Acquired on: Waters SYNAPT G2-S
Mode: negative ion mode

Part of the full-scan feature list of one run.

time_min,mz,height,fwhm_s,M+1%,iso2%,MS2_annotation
6.33,213.150,3.8e3,38,-,-,
6.33,503.248,3.4e3,36,-,-,
6.33,359.135,3.2e3,12,-,-,
6.33,447.163,2.5e3,25,-,-,
6.41,541.263,5.5e5,12,26,-,
6.41,327.145,1.1e5,17,15,-,
6.41,433.207,1.0e5,21,20,-,C20H33O10-
6.41,341.124,2.7e4,13,17,-,
6.41,213.113,1.7e4,17,-,-,
6.41,581.259,1.5e4,13,-,-,
6.41,455.189,1.4e4,17,22,-,
6.41,273.171,7.3e3,17,-,-,
6.41,409.111,4.8e3,13,-,-,
6.41,537.233,4.0e3,38,-,-,
6.47,407.134,1.5e5,21,-,-,
6.47,481.244,1.0e5,17,26,7,C25H37O9-
6.47,523.254,3.6e4,17,31,-,
6.47,511.254,3.4e4,17,-,-,
6.47,319.140,2.1e4,24,-,-,
6.47,479.228,9.5e3,17,28,-,
6.47,165.092,8.8e3,24,-,-,
6.47,427.160,5.3e3,26,-,-,
6.47,469.170,5.1e3,17,-,-,
6.47,549.231,4.4e3,33,-,-,
6.47,585.289,3.7e3,21,-,-,
6.47,405.175,3.5e3,17,-,-,
6.47,403.103,3.4e3,21,-,-,
6.47,415.233,3.3e3,58,-,-,
6.47,295.166,3.3e3,29,-,-,
6.47,359.171,3.2e3,26,-,-,
6.47,257.140,2.6e3,24,-,-,
6.47,525.232,2.5e3,33,-,-,
6.47,297.171,2.3e3,78,-,-,
6.55,567.170,1.2e6,21,-,-,
6.55,352.085,1.6e5,21,-,-,C16H18NO6S-
6.55,272.129,7.2e4,21,-,-,C16H18NO3-
6.55,269.139,1.9e4,21,-,-,
6.55,193.090,1.7e4,26,-,-,
6.55,674.320,1.1e4,24,30,-,
6.55,464.301,5.8e3,26,-,-,
